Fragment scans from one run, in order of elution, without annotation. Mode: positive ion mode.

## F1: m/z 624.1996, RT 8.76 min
90.9680  24
223.0720  100
225.2400  20
236.9741  41
268.8281  31
281.0670  126
284.9791  275
287.2171  32
292.7130  20
293.0391  635
297.1390  149
298.9521  170
352.7031  20
354.7570  86
355.0740  999
366.9850  209
367.2860  134
371.0770  923
372.9990  41
441.0770  65
589.0861  39

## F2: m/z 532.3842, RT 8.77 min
88.9910  276
104.1260  100
130.1430  213
131.1390  129
133.1571  551
146.8860  162
174.9660  95
191.8080  101
199.1290  76
227.2590  269
232.9820  142
259.0970  95
277.2860  612
298.0030  121
359.2990  90
396.8300  151
403.4280  389
435.1650  98
459.2970  138
488.2141  130
515.3351  999
515.6560  371

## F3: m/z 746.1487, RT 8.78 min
129.0790  58
221.1120  93
223.0650  328
225.1690  155
280.9860  98
281.2890  183
297.0980  277
312.0560  95
344.4130  59
345.0131  302
369.2690  73
400.9720  270
415.0961  999
429.9340  60
431.0950  128
432.9640  84
489.0260  766
489.4360  107
534.9040  159
561.4980  350
710.4120  120
711.2610  73

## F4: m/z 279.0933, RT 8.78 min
68.9900  31
80.9370  86
82.9741  47
86.9320  93
128.8860  32
142.8680  72
148.9810  999
161.0190  51
166.9671  123
173.0720  70
178.0821  77
179.1370  81
195.1001  234
200.8680  181
201.1690  139
204.9450  59
219.1370  352
223.0190  796
232.9120  54
243.0050  48
251.1160  691
261.0520  93

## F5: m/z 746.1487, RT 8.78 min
281.1571  207
297.0700  163
327.0160  214
371.0670  129
400.9041  202
415.0480  878
416.7160  65
417.1250  119
431.0941  296
433.0260  345
489.0731  999
505.0571  240
506.6630  71
507.1160  132
561.4841  885
562.2861  73
622.9581  162
639.1600  642
711.0970  393
728.5910  215
729.0350  241
729.4740  227

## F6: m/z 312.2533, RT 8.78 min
70.9691  54
89.0780  144
91.0030  27
94.9880  57
107.9711  90
121.1130  169
122.0070  37
133.0840  41
161.0760  27
163.2020  33
165.0430  102
183.0970  999
195.2090  51
212.2310  35
229.7550  29
245.0630  23
267.0890  68
269.1140  43
270.0830  25
276.2281  27

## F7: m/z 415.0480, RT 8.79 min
73.0430  760
166.8910  34
324.9840  37
327.0870  999
344.9560  219

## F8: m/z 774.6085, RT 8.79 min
183.9440  480
219.0210  55
225.0050  69
280.9860  41
294.3530  170
336.2030  179
364.2341  149
366.6720  96
367.9960  60
380.3320  71
443.0740  57
546.4110  66
558.4400  65
576.4030  194
589.4800  61
594.5650  999
594.9780  302
595.5440  104
650.6291  50
692.7360  137
730.6201  770

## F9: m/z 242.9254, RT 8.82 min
85.0370  269
98.9070  187
102.1290  597
106.9221  999
113.0480  315
113.9570  180
115.0431  272
123.0560  259
137.1070  185
141.8520  419
151.0120  212
158.9360  433
172.9340  223
177.8121  586
182.8501  223
184.0170  194
190.0431  261
200.8601  576
207.0540  201
217.8350  202
219.9860  319
226.0590  928

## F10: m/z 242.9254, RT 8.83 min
102.1370  55
106.9280  394
139.0760  24
174.9411  999
180.9471  32
183.0720  211
186.2220  26
196.9910  53
200.2310  25
201.1181  156
202.1591  74
213.1240  24
215.1320  46
225.0990  278
226.1411  352
228.0720  27
240.0870  24
241.2411  30

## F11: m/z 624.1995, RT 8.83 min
91.0080  36
117.1260  53
163.1060  97
223.1770  99
226.9930  44
237.2830  104
281.1560  55
289.0860  76
292.7061  40
293.0280  780
298.9160  81
352.7860  55
354.9791  999
362.7460  46
367.0720  835
369.0470  60
371.0260  759
402.9440  38
427.0100  87
440.9390  204
495.1510  47
589.3900  51

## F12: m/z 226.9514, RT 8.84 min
84.9830  167
90.9390  999
99.9360  34
114.9451  25
120.9190  38
125.9540  236
138.8521  27
143.9470  33
158.8520  155
163.0460  22
166.9290  69
185.0680  22

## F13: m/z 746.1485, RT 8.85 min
223.1561  714
225.1220  118
226.9930  108
263.2110  170
281.0340  251
285.0640  120
298.9041  279
299.3300  228
344.9831  517
354.9530  184
400.9930  149
401.3260  153
415.0610  999
418.8461  292
419.3000  184
430.9860  328
488.9700  993
489.4440  372
534.9700  420
542.6150  178
561.4080  278
561.7701  383

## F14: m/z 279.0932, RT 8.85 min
84.9741  51
87.0610  155
99.0880  105
137.0630  70
147.0770  141
148.9690  999
167.0731  421
173.0961  68
178.9680  176
192.0291  85
195.0420  301
195.9320  114
205.2540  59
218.9760  560
223.0410  707
233.2340  234
235.2820  65
236.9070  96
250.7370  84
251.1200  684
260.9701  65
262.2790  88

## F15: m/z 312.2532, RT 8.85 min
70.8941  26
95.0311  47
102.9611  85
107.9420  67
121.0400  106
143.0281  28
154.8751  46
165.0751  76
176.1890  22
179.2160  27
183.0320  999
200.1070  23
209.0760  25
210.0700  57
239.0421  49
243.8721  104
253.8280  41
256.9380  22
269.9300  23
270.7770  23
295.0860  28

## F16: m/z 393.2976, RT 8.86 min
89.0480  217
99.9390  88
113.0460  118
123.0471  228
159.1280  56
172.1410  81
183.1400  65
195.0711  999
227.1460  174
251.1841  280
268.1980  62
335.1850  84

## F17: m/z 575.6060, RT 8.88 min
78.9680  87
81.0400  855
81.9990  55
85.0400  380
91.1150  59
93.0540  136
95.1180  999
96.0310  68
99.0920  61
105.0780  41
107.0510  83
109.0600  466
121.0780  111
123.1530  309
133.0550  56
137.1190  126
147.1320  77
161.1200  49
163.1240  60
175.1230  37
239.1891  37
263.2841  76

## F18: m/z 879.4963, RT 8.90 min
96.0760  28
135.1620  60
286.8800  999
288.1390  38
305.1860  27
325.3550  29
353.3340  29
401.0341  34
437.2630  46
556.7010  58
575.5870  29
576.1610  37
601.6011  116
602.6380  560
603.0550  83
603.9220  40
615.5541  40
626.1800  35
717.2450  33
738.8010  41
802.7180  37
843.5970  33

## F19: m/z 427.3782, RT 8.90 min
71.0901  691
85.1180  618
101.0850  716
111.0831  862
128.9190  917
185.1570  999
203.2071  700
269.0640  541
298.1731  119
306.7330  333

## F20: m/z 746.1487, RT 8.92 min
222.9480  434
225.0770  172
226.9591  47
280.9331  165
297.0941  183
299.0190  341
344.9140  93
355.0030  94
355.3510  64
373.1551  46
400.9971  358
415.1281  984
418.9400  65
419.2970  46
430.9071  45
431.2920  54
489.1620  999
490.0030  81
505.0760  66
561.3590  182
623.2080  44
711.2361  73

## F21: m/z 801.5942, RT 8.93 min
146.9170  194
184.0990  475
184.7920  203
311.0920  69
321.8650  77
326.8110  84
355.1790  129
418.7440  68
463.2820  69
465.3560  131
573.4130  68
597.4590  197
597.8890  84
619.4910  999
619.8520  144
639.2010  84
743.2081  107
743.5630  728
743.8740  64
757.5430  81
758.6550  627
759.0180  111

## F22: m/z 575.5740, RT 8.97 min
76.9290  53
78.9040  53
81.0520  999
90.9480  120
97.0480  262
107.0450  146
107.9501  94
109.1140  804
110.9240  40
119.0461  170
123.1570  294
125.0630  59
133.0680  173
135.1640  118
137.0871  119
146.9611  80
160.9950  188
162.9790  87
166.1250  50
175.0991  202

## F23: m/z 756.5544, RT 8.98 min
462.3400  23
475.0920  52
476.4171  479
477.0141  42
494.4001  999
495.0961  22
496.1081  23
502.3361  675
502.8360  43
503.2161  39
519.7420  26
520.3330  550
521.5660  23
549.4230  118
573.5290  414
585.3831  80
585.8110  60
586.6190  265
587.6191  116
599.4821  49
669.5090  23
711.3090  24

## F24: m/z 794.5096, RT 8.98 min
162.9290  372
184.0090  999
386.9190  24
611.5640  70
735.1700  36
735.5001  830
736.2651  56
736.6520  27

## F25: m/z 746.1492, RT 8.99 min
149.0360  64
223.1180  495
224.9670  139
280.9850  195
296.8481  76
297.1690  86
298.7401  48
299.0750  302
345.0460  267
355.0840  180
401.0061  133
414.9970  999
415.5090  62
419.0001  351
430.9190  119
433.0260  100
489.0370  844
489.9130  39
505.2520  47
535.0210  75
561.5060  150
623.1170  62

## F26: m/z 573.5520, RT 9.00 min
81.0790  605
83.1180  227
93.0721  497
95.0310  999
96.1200  38
99.0930  40
107.1440  380
109.0810  221
111.0090  215
121.1101  414
125.1211  90
132.9380  58
135.0211  269
137.1280  170
146.9450  130
149.0730  94
164.9390  89
207.1130  68
237.1610  71
294.2451  59
321.1230  89
498.3960  48

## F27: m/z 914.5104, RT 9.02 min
101.0460  24
146.9861  70
151.0071  37
302.2310  36
344.9720  28
371.2650  25
417.1950  22
447.1380  50
573.4830  102
573.8630  28
595.4351  291
595.7650  189
616.7690  29
719.5031  188
719.8220  104
777.7410  28
778.5731  999
779.8350  48
847.6780  43

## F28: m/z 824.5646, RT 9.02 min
95.0450  49
109.0101  36
184.0280  73
255.1771  27
313.0570  38
574.7910  29
575.5181  999
576.0341  123
576.3930  110
579.6550  24
778.3691  36
780.5521  115
802.5960  26

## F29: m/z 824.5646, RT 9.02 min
292.2420  31
516.6620  25
552.9380  24
575.0300  29
575.5850  999
620.6470  32
699.0460  24
724.2940  40
737.2311  36
756.5780  59
757.6780  22
778.5790  119
780.6590  43
795.6310  30
796.6880  29
802.0060  34
802.5710  49
806.5710  73
806.9040  24
807.2921  114
807.6250  263
808.6780  23

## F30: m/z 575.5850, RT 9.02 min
81.0610  999
83.0530  270
91.0490  254
109.1300  481
111.0760  90
120.9590  114
123.1060  148
136.9130  80
146.9630  107
163.1330  64
175.2220  383
221.0860  104

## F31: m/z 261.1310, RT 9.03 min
121.0260  211
135.9341  904
141.9071  999
154.8270  322
159.9690  271
161.0500  141
173.9990  157
179.0380  164
183.0390  114
185.9401  565
204.8520  221
220.0340  96

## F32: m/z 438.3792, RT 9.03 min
86.9590  64
88.9620  382
132.9821  355
152.0310  55
176.8600  79
195.0871  129
227.1970  49
239.1631  999
379.2020  75
421.4630  147

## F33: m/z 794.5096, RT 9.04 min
162.9010  250
184.1370  392
520.8740  20
573.7310  34
611.3320  67
611.8151  50
680.7810  22
735.1771  27
735.5480  999
736.5430  89

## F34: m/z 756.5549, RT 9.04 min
474.3990  63
476.3820  410
488.1600  26
494.3890  999
494.9921  41
495.4540  30
502.3380  336
502.7261  219
503.7090  26
520.4740  152
521.3411  42
535.6241  22
571.6000  22
573.4260  86
573.7940  93
586.4451  50
592.1300  22
619.7500  21
732.8150  27
739.3940  53

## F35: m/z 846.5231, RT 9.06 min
146.9310  130
447.7310  28
573.4601  93
595.4450  355
596.6190  41
719.4951  329
720.0991  45
778.1060  40
778.5350  999
779.5250  149
780.2001  91
780.6381  21
830.0090  25

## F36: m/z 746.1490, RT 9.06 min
89.0960  51
91.0371  56
220.9091  46
223.0260  434
225.0990  56
280.9940  139
285.1221  89
299.0110  140
344.8980  130
355.1601  183
359.0640  83
401.0290  91
415.0930  999
418.9240  214
430.9450  50
489.1260  610
504.9601  40
534.9211  142
549.0620  44
561.4971  92
608.9431  55
711.0610  87

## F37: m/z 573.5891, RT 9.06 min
80.0860  58
80.9910  999
84.0700  72
91.0411  180
93.0431  231
95.1160  429
97.0790  407
107.0951  95
109.0691  314
110.9080  75
118.9480  66
121.0510  434
121.9000  65
123.1060  140
124.0900  114
132.9660  73
135.1470  409
137.0470  158
163.1400  81
164.9561  92
258.9570  58
311.1320  161

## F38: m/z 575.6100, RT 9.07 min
79.0320  142
81.0660  996
83.0560  391
85.0660  357
91.0530  52
95.0771  999
97.1161  263
107.0730  178
109.1060  555
121.1620  189
123.0770  312
127.0041  33
133.0180  151
135.1250  158
137.1091  104
147.1100  75
149.0410  80
151.0980  41
161.0950  89
163.1031  55
165.1471  31
239.1640  40

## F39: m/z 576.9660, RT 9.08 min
79.9101  93
81.0530  999
82.0160  82
83.0160  358
85.0600  337
93.0750  119
96.1020  262
97.0420  263
104.8640  115
106.9160  119
109.1150  844
110.1080  136
110.9930  170
112.0180  70
112.9670  101
121.0740  325
123.0480  383
132.9750  384
135.1710  345
160.9480  67
163.1041  77
191.1410  67

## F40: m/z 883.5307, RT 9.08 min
95.1270  23
247.1441  46
282.9890  999
283.9970  27
601.5890  117
611.4120  24
623.7361  124
655.8850  32
779.6770  27
826.6770  30

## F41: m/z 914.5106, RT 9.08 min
146.8081  89
573.5391  43
595.1691  29
595.5500  424
719.0430  22
719.5441  271
719.9240  22
778.2581  21
778.5740  999
779.5220  52
897.6570  48

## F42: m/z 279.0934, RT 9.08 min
80.9500  189
94.8930  73
135.0550  137
148.9880  465
159.0390  67
167.0140  250
171.0790  80
193.9760  159
195.1120  724
201.0501  325
208.9390  114
218.9050  371
219.2440  259
223.0450  886
250.9441  999

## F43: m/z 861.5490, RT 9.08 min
94.9781  73
109.0210  96
600.9110  77
601.5370  999
601.9691  406
602.3890  352
694.7220  55
735.6250  173
753.9400  152
794.4590  47

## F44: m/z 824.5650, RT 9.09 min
420.8900  94
502.4070  95
526.1920  62
575.6020  999
576.3470  58
688.7420  259
689.2570  68
736.3370  82
737.4760  84
756.4630  200
757.4821  63
773.4070  58
778.6130  395
780.6880  79
781.6020  67
789.6420  82
801.8760  73
802.6800  97
806.6611  160
807.0110  70
807.3710  192
807.7160  448

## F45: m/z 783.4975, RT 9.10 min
127.1121  34
184.1180  168
185.1520  38
207.9570  999
208.9140  83
214.0310  25
318.3480  34
403.9550  30
542.6410  45
575.7930  75
576.5621  313
577.1340  31
578.6210  71
585.7540  20
596.8430  27
598.5170  377
615.3980  23
685.5480  55
696.2600  24
696.8351  130
737.3810  37

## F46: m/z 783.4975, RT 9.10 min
485.3470  26
522.4360  30
575.5660  61
576.5781  999
589.7820  24
597.4681  119
598.5601  757
599.0370  57
616.7090  141
647.9510  49
657.8020  30
685.4380  146
685.7890  34
686.5230  27
695.5350  120
696.0770  43
696.4590  835
696.8311  36
723.4880  63
736.3810  57
737.6971  54
740.9920  52

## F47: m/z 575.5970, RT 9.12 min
79.0391  114
81.0790  999
81.9290  88
82.9971  343
85.0250  341
90.9150  69
92.9590  223
94.1250  109
98.8670  53
109.0730  407
111.0370  75
123.0821  473
133.0911  129
137.1521  219
263.1330  94

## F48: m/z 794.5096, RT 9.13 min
162.8781  400
184.0540  695
208.8550  28
333.3180  24
390.3250  33
438.1900  23
443.3400  23
476.8550  37
534.2460  39
573.5330  52
611.6150  109
735.2321  71
735.5330  999
736.4480  53
742.0700  21
792.3410  29

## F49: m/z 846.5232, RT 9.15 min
146.9031  147
247.0330  27
573.4540  82
575.3751  30
595.5260  147
595.8990  21
651.9960  36
719.5570  264
778.5400  999
779.0341  82
779.5670  115

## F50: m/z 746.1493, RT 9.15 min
223.0541  381
225.1961  86
228.1140  43
281.0751  156
281.7880  59
297.0530  190
299.0010  408
344.9980  137
354.9830  60
358.8980  50
367.8241  42
400.9130  125
401.4061  65
415.0611  999
418.7040  96
419.0200  66
419.9030  35
431.0311  137
431.7380  48
489.0100  624
561.6141  81
564.1360  36

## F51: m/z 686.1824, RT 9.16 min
223.0430  131
225.0410  35
281.0551  101
285.0351  146
297.1050  71
299.0010  125
355.0680  999
371.1480  504
429.0740  75

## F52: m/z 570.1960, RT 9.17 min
124.9420  56
164.9350  145
204.8291  125
324.8420  78
325.1810  178
326.1501  180
427.9700  40
461.0291  365
461.3890  707
461.8840  67
462.3050  209
483.0850  490
483.4370  999
483.9190  138
484.5370  49
484.9701  72
558.0600  149

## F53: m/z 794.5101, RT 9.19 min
162.9790  310
184.0391  464
184.8671  35
337.0060  37
518.3750  22
565.2300  22
608.2460  20
611.3840  61
721.4811  37
735.4590  999
735.9550  112
736.2891  25

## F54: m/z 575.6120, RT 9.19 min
79.0420  117
81.0640  958
83.0640  331
85.1121  389
91.0870  76
93.0790  213
95.1040  999
96.1190  43
97.0851  259
105.0691  62
107.0790  171
119.0591  86
121.0940  179
133.0650  137
135.1151  109
137.1671  137
147.0920  84
149.0650  47
151.1030  54
161.1530  81
175.0661  62
263.1590  57

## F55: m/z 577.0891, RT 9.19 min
79.0940  106
81.0841  867
82.0321  179
83.0820  336
84.1160  91
91.1281  63
93.0230  129
95.1271  999
96.1180  239
97.1201  205
105.0761  61
119.0561  55
121.0900  119
123.1490  258
124.1520  73
133.0500  103
134.0530  58
135.0961  68
137.0980  92
138.1480  51
175.1211  60
176.0620  56

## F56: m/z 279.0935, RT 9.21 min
143.1020  53
149.0251  359
164.8780  85
167.1720  254
177.2210  88
178.9710  55
194.9530  228
205.0780  44
218.7890  137
219.1110  136
223.0211  999
233.1000  124
243.0200  41
251.0221  607
261.3280  31

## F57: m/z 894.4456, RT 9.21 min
226.2640  27
280.9410  51
289.0220  45
354.9350  53
463.3750  40
739.1600  24
739.4901  689
739.9420  20
826.1810  29
826.4970  999
827.5280  22
877.7160  34
887.4990  25

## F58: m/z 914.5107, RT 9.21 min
146.8360  34
147.1810  28
377.9860  28
430.9380  27
499.2640  66
573.5200  181
574.6130  42
594.5370  33
595.5770  323
596.0180  22
719.5870  302
719.9230  103
778.6310  999
914.5190  60

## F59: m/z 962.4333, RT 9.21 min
427.1810  34
437.4350  35
461.5140  46
501.2161  65
576.3360  25
718.5420  30
739.4460  487
740.2340  101
755.6690  46
826.2280  67
826.5450  999
827.5350  44
894.3320  221
894.6740  237
944.3530  23
953.4760  60

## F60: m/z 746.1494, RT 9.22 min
223.0810  392
224.9090  129
227.1110  77
280.9041  262
281.2740  113
297.0610  235
298.9911  394
344.3340  96
344.8860  207
355.1290  220
358.9810  130
400.9230  242
401.3490  58
414.9540  662
415.2920  393
415.7490  74
418.8380  104
419.2780  88
431.0840  297
460.9510  64
489.0710  999
490.3271  104

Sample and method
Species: Komagataella phaffii
Mass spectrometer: Orbitrap ID-X
Material: yeast cells
Method: reverse phase, positive mode, MSn (MS3) on Orbitrap ID-X
Data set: Komagataella phaffii lipids RP IDX
